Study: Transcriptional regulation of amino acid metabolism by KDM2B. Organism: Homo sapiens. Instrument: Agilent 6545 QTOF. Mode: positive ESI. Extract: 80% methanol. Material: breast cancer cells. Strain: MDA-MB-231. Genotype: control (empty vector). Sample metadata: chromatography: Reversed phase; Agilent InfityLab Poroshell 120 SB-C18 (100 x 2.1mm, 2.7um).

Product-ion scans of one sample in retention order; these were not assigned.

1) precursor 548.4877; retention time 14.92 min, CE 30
strong (>30%): 363.2764 419.3404
medium (5-30%): 199.0450 361.2607 364.2771 377.2899 379.2669 420.3364 435.3284 475.4017

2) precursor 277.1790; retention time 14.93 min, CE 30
strong (>30%): 235.1694 277.1778
medium (5-30%): 57.0707 159.1159 161.0968 183.1170 221.1174
weak (<5%): 177.0911 236.1718

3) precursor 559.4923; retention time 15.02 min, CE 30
strong (>30%): 377.2894 433.3567
medium (5-30%): 156.9978 181.0707 197.0652 237.1348 378.2921 391.3060 434.3595 489.4179

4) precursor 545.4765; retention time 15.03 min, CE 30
strong (>30%): 377.2894 433.3569
medium (5-30%): 156.9991 181.0704 197.0672 363.2766 378.2920 391.3071 434.3503 489.4173

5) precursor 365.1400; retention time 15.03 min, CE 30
strong (>30%): 335.0914 351.1259
medium (5-30%): 291.1049 319.0623 333.1161 352.1268 365.1428
weak (<5%): 275.0710 321.1155

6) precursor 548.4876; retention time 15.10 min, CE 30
strong (>30%): 363.2763 419.3399
medium (5-30%): 199.0453 361.2603 364.2769 377.2905 379.2677 420.3360 435.3354 475.4014

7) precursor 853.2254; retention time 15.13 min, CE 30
strong (>30%): 427.1199
medium (5-30%): 121.0290 333.0772 409.1075 428.1181

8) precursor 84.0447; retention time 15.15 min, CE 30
strong (>30%): 55.0552 84.0447
medium (5-30%): 56.0503
weak (<5%): 56.9656 65.0101

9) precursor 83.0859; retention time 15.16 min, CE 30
strong (>30%): 55.0552
medium (5-30%): 53.0391 56.0504

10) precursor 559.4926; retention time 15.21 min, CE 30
strong (>30%): 377.2894 433.3567
medium (5-30%): 156.9977 181.0707 197.0651 375.2730 378.2920 391.3062 434.3594 489.4186

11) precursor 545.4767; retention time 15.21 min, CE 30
strong (>30%): 377.2894 433.3571
medium (5-30%): 156.9992 181.0704 197.0648 363.2772 378.2923 391.3059 434.3519 489.4178

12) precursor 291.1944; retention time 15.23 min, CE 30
strong (>30%): 57.0709 147.0433 179.0697 203.1064 259.1676
medium (5-30%): 204.1092 219.1748 235.1317

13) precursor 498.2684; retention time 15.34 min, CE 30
strong (>30%): 107.0491 149.0594 203.0544 323.1120
medium (5-30%): 57.0710 175.0609 205.1228 295.1183 324.1162
weak (<5%): 219.1754

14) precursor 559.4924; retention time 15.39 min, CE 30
strong (>30%): 377.2891 433.3563
medium (5-30%): 156.9976 181.0705 197.0650 237.1344 378.2921 391.3054 434.3591 489.4179

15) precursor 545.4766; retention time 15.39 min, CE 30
strong (>30%): 377.2894 433.3567
medium (5-30%): 156.9978 181.0706 197.0651 363.2762 375.2743 378.2920 434.3511 489.4182

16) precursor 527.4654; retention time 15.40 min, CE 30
strong (>30%): 156.9974 377.2897
medium (5-30%): 138.9884 141.0040 181.0703 197.0650 375.2743 378.2927 409.1081 433.3493

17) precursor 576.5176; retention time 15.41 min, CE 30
strong (>30%): 55.8934 181.0012 228.8488 398.9103 399.1977 455.2620

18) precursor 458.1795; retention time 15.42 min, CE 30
strong (>30%): 387.1042
medium (5-30%): 57.0710 71.0863 149.0226 388.1102
weak (<5%): 85.1018 203.0709

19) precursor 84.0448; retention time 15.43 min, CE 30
strong (>30%): 55.0552 84.0447
medium (5-30%): 56.0504
weak (<5%): 56.9656 71.9525 76.9314

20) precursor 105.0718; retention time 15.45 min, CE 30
strong (>30%): 73.0462 91.0568
medium (5-30%): 53.0394 60.0819 72.0498 90.0605 105.0700

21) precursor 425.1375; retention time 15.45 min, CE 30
strong (>30%): 121.0291 331.0954 425.1418
medium (5-30%): 355.2619
weak (<5%): 332.0975

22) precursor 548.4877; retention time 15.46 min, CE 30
strong (>30%): 363.2764 419.3402
medium (5-30%): 199.0451 361.2612 364.2768 377.2907 379.2676 420.3358 435.3278 475.4012

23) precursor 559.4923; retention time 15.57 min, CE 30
strong (>30%): 377.2892 433.3563
medium (5-30%): 156.9975 181.0704 197.0649 237.1342 378.2917 391.3057 434.3591 489.4179

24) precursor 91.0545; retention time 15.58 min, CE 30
strong (>30%): 91.0552
medium (5-30%): 59.0310 65.0396 73.0463 77.0411
weak (<5%): 58.0345 72.0813 76.0451

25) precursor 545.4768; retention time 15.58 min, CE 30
strong (>30%): 377.2893 433.3565
medium (5-30%): 156.9975 181.0706 197.0650 237.1343 363.2761 378.2918 434.3590 489.4181

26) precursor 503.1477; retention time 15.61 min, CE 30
strong (>30%): 121.0290 409.1064 503.1533
medium (5-30%): 410.1129

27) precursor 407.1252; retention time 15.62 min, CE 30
strong (>30%): 219.1749 319.1005 336.1239
medium (5-30%): 188.9594 220.1786 316.1001 318.1144 334.1107 337.1133 361.1196

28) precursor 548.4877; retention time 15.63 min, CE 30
strong (>30%): 363.2763 419.3400
medium (5-30%): 199.0453 361.2618 364.2763 377.2902 379.2672 420.3445 435.3275 475.4000

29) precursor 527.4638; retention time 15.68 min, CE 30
strong (>30%): 156.9992 377.2894
medium (5-30%): 138.9885 141.0039 172.9926 181.0705 197.0647 375.2749 378.2919 433.3570

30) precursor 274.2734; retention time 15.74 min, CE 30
strong (>30%): 274.2728
medium (5-30%): 57.0705 71.0863
weak (<5%): 69.0707 85.1018 95.0863 109.1014 123.1167 137.1330 256.2639

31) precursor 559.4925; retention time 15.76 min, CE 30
strong (>30%): 377.2894 433.3568
medium (5-30%): 156.9993 181.0705 197.0650 237.1343 378.2922 391.3060 434.3595 489.4183

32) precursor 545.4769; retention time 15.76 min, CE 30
strong (>30%): 377.2892 433.3564
medium (5-30%): 156.9992 181.0704 197.0647 363.2759 375.2739 378.2920 434.3593 489.4180

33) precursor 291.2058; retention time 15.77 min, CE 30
strong (>30%): 219.1749
medium (5-30%): 220.1783

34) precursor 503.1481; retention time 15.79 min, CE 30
strong (>30%): 121.0291 409.1063 503.1532
medium (5-30%): 156.9993 171.0132 377.2896 407.3004 410.1134
weak (<5%): 122.0317 433.3589

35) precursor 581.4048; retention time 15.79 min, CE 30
strong (>30%): 219.1749
medium (5-30%): 220.1783

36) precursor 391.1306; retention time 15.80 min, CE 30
strong (>30%): 319.1007 337.1075
medium (5-30%): 149.0233 275.1101 320.1033 351.1261
weak (<5%): 338.1138

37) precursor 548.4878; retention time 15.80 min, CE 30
strong (>30%): 363.2766 419.3403
medium (5-30%): 199.0450 361.2610 364.2770 377.2906 379.2674 420.3429 435.3269 475.4014

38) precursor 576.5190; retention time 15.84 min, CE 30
strong (>30%): 65.0027 71.0863 72.0719 219.1750 264.3040 304.9694 455.2620

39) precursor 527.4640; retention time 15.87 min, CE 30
strong (>30%): 156.9992 377.2894
medium (5-30%): 138.9883 141.0040 171.0134 181.0704 197.0672 375.2742 378.2918 433.3571

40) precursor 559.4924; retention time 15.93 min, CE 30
strong (>30%): 377.2892 433.3564
medium (5-30%): 138.9885 156.9975 181.0705 197.0650 237.1342 378.2917 434.3590 489.4183

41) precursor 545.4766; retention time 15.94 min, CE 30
strong (>30%): 377.2892 433.3564
medium (5-30%): 156.9977 181.0705 197.0651 363.2758 375.2737 378.2919 434.3592 489.4176

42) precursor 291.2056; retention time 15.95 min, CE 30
strong (>30%): 219.1749
medium (5-30%): 220.1783

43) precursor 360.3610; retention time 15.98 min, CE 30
strong (>30%): 119.0853 360.3651
medium (5-30%): 109.0323 120.0885 240.2682
weak (<5%): 58.0660

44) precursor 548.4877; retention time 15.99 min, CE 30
strong (>30%): 363.2764 419.3401
medium (5-30%): 199.0455 361.2617 364.2767 377.2901 379.2680 417.3182 420.3354 475.4012

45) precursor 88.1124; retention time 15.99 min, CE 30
strong (>30%): 70.0657
medium (5-30%): 60.0818 72.9988
weak (<5%): 56.0502

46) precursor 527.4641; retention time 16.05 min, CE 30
strong (>30%): 156.9993 377.2895
medium (5-30%): 138.9885 141.0040 172.9926 181.0706 197.0649 375.2738 378.2925 433.3571

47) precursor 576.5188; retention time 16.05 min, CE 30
strong (>30%): 57.0705 79.0870 109.1014 113.1082 455.2620 543.4446

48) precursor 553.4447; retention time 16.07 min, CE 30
strong (>30%): 201.0067 219.0154 223.0636 243.0550 261.0616 355.0716 366.2766 367.2759 423.3350 553.4453

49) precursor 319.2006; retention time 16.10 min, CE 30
strong (>30%): 219.1749
medium (5-30%): 220.1783

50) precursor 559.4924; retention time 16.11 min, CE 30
strong (>30%): 377.2892 433.3565
medium (5-30%): 138.9870 156.9976 181.0705 197.0650 237.1345 378.2920 434.3592 489.4176

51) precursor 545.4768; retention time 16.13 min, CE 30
strong (>30%): 377.2893 433.3566
medium (5-30%): 156.9975 181.0705 197.0649 237.1344 363.2762 378.2920 434.3595 489.4182

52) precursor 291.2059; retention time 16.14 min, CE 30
strong (>30%): 219.1749
medium (5-30%): 220.1786

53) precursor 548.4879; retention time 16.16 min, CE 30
strong (>30%): 363.2764 419.3401
medium (5-30%): 199.0454 345.2655 361.2610 364.2765 379.2673 401.3237 420.3358 435.3275

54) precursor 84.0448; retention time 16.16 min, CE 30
strong (>30%): 55.0552 84.0447
medium (5-30%): 56.0503
weak (<5%): 58.9685 71.9525

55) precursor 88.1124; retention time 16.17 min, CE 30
strong (>30%): 70.0657
medium (5-30%): 60.0818 72.9988
weak (<5%): 56.0502

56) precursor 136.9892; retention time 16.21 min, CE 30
strong (>30%): 81.0707 95.0863 104.9634

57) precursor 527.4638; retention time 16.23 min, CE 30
strong (>30%): 156.9993 377.2894
medium (5-30%): 138.9884 141.0040 172.9925 181.0704 197.0648 375.2738 378.2921 433.3569

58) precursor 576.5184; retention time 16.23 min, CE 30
strong (>30%): 57.0709 170.8991 181.1214 193.8309 200.7984 285.3094 332.0462 399.1977 455.2620 507.1486

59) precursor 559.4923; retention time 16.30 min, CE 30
strong (>30%): 377.2893 433.3566
medium (5-30%): 138.9870 156.9976 181.0706 237.1344 375.2740 378.2922 434.3594 489.4178

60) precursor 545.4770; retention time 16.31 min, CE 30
strong (>30%): 377.2892 433.3564
medium (5-30%): 138.9870 156.9976 181.0705 197.0649 363.2758 378.2919 434.3593 489.4181

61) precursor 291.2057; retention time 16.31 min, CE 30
strong (>30%): 219.1749
medium (5-30%): 220.1781

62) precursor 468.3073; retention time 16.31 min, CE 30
strong (>30%): 184.0724
weak (<5%): 58.0659

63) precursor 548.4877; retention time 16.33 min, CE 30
strong (>30%): 363.2764 419.3401
medium (5-30%): 199.0454 345.2657 361.2607 364.2771 377.2907 379.2684 420.3362 435.3279

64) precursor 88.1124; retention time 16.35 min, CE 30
strong (>30%): 70.0657
medium (5-30%): 60.0818 72.9988

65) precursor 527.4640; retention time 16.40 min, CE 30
strong (>30%): 156.9992 377.2890
medium (5-30%): 138.9883 141.0039 172.9925 181.0704 197.0648 375.2738 378.2920 433.3563

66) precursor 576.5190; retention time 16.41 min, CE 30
strong (>30%): 57.0709 71.0863 85.1018 95.0863 123.1167 161.9339 327.8119 455.2712 462.7796 546.3398

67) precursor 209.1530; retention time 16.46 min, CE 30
strong (>30%): 67.0552 81.0707 93.0706 95.0862 107.0858 149.1319 173.1329 191.1429 209.1526
medium (5-30%): 109.1014

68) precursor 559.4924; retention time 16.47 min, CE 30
strong (>30%): 377.2891 433.3563
medium (5-30%): 138.9884 156.9993 181.0704 237.1342 375.2735 378.2917 434.3591 489.4178

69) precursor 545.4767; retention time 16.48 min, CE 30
strong (>30%): 377.2895 433.3568
medium (5-30%): 138.9885 156.9976 181.0706 237.1346 363.2765 378.2924 434.3596 489.4185

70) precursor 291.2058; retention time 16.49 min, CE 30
strong (>30%): 219.1749
medium (5-30%): 220.1787

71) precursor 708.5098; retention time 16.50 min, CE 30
strong (>30%): 495.2636 551.3292 607.3941
medium (5-30%): 439.2053 465.3111 467.3164 496.2679 521.3710 523.3753 552.3393

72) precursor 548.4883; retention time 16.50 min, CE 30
strong (>30%): 363.2764 419.3401
medium (5-30%): 199.0450 345.2654 361.2607 364.2769 377.2904 379.2677 420.3351 435.3289

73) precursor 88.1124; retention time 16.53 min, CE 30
strong (>30%): 70.0657
medium (5-30%): 55.0552 60.0817 72.9988

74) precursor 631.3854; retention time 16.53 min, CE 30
strong (>30%): 433.1864 451.1991
medium (5-30%): 254.9799 293.0319 311.0433 351.1117 434.1879 463.3100 465.2161 489.2553

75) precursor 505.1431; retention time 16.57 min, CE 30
strong (>30%): 121.0291 411.0989 505.1502
medium (5-30%): 123.0247 156.9975 378.2919 379.2926 393.2864 412.1052
weak (<5%): 171.0134

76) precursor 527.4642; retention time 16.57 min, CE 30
strong (>30%): 156.9992 377.2890
medium (5-30%): 138.9884 141.0039 172.9925 181.0703 197.0648 375.2732 378.2918 433.3566

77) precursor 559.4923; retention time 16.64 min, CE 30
strong (>30%): 377.2892 433.3564
medium (5-30%): 138.9884 156.9993 181.0704 197.0649 237.1343 378.2919 434.3590 489.4178

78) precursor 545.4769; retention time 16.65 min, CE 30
strong (>30%): 377.2893 433.3566
medium (5-30%): 138.9870 156.9976 181.0705 197.0650 363.2761 378.2917 434.3593 489.4181

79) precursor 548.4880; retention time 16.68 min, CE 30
strong (>30%): 363.2764 419.3403
medium (5-30%): 199.0448 345.2656 361.2607 364.2767 377.2907 379.2684 417.3181 420.3359

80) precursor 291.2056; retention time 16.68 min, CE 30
strong (>30%): 219.1749
medium (5-30%): 220.1787

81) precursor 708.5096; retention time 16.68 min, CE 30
strong (>30%): 495.2636 551.3295
medium (5-30%): 411.2565 439.1996 467.3168 496.2690 523.3761 552.3366 607.3936 608.3895

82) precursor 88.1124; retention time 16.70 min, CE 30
strong (>30%): 70.0657
medium (5-30%): 55.0551 60.0818 72.9988

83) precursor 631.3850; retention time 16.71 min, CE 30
strong (>30%): 433.1860
medium (5-30%): 254.9805 293.0314 295.0489 311.0434 434.1887 451.1991 463.3080 465.2152 489.2542

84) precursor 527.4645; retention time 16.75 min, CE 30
strong (>30%): 156.9993 377.2893
medium (5-30%): 138.9884 141.0040 172.9926 181.0704 197.0649 375.2736 378.2922 433.3569

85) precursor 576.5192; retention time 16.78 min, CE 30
strong (>30%): 57.0709 89.0605 109.1014 150.1285 312.0614 391.3055 433.3484 455.2620 543.0123 549.0508

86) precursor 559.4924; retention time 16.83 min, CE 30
strong (>30%): 377.2893 433.3565
medium (5-30%): 138.9884 156.9993 181.0704 237.1344 378.2919 415.3448 434.3594 489.4179

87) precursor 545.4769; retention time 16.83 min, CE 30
strong (>30%): 377.2892 433.3565
medium (5-30%): 138.9870 156.9976 181.0706 363.2758 375.2736 378.2920 434.3592 489.4181

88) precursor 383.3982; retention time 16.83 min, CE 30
strong (>30%): 327.0757
medium (5-30%): 57.0706 328.0819
weak (<5%): 111.0112

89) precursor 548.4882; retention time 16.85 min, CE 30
strong (>30%): 363.2764 419.3401
medium (5-30%): 199.0452 345.2654 361.2617 364.2765 377.2915 379.2682 401.3233 420.3362

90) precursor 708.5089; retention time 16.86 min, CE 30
strong (>30%): 495.2630 551.3295
medium (5-30%): 439.1992 467.3176 496.2683 521.3729 523.3879 552.3368 607.3934 608.3893

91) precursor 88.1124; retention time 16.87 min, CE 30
strong (>30%): 70.0657
medium (5-30%): 55.0552 60.0818

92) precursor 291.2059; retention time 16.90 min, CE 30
strong (>30%): 219.1748
medium (5-30%): 220.1783

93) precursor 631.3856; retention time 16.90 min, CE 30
strong (>30%): 433.1859
medium (5-30%): 254.9803 295.0495 311.0437 407.2449 434.1885 451.1992 463.3087 465.2166 489.2544

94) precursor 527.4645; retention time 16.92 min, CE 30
strong (>30%): 156.9992 377.2890 433.3566
medium (5-30%): 138.9884 141.0039 172.9926 181.0703 197.0648 375.2737 378.2919

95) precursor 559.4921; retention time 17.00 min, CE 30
strong (>30%): 377.2891 433.3563
medium (5-30%): 138.9884 156.9974 181.0703 237.1342 378.2917 415.3443 434.3591 489.4178

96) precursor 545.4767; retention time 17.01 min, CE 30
strong (>30%): 377.2895 433.3568
medium (5-30%): 138.9871 156.9977 181.0707 363.2762 378.2921 415.3448 434.3514 489.4185

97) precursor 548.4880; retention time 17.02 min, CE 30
strong (>30%): 363.2763 419.3401
medium (5-30%): 199.0455 345.2655 361.2612 364.2763 379.2683 401.3248 417.3184 420.3437

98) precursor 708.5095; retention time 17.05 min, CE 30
strong (>30%): 495.2621 551.3274 607.3909
medium (5-30%): 411.2578 439.2074 467.3163 496.2677 521.3690 523.3872 552.3359

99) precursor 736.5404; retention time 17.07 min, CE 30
strong (>30%): 74.0971

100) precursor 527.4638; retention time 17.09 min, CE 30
strong (>30%): 156.9992 377.2891
medium (5-30%): 122.9933 138.9884 141.0039 181.0704 197.0648 375.2739 378.2919 433.3565
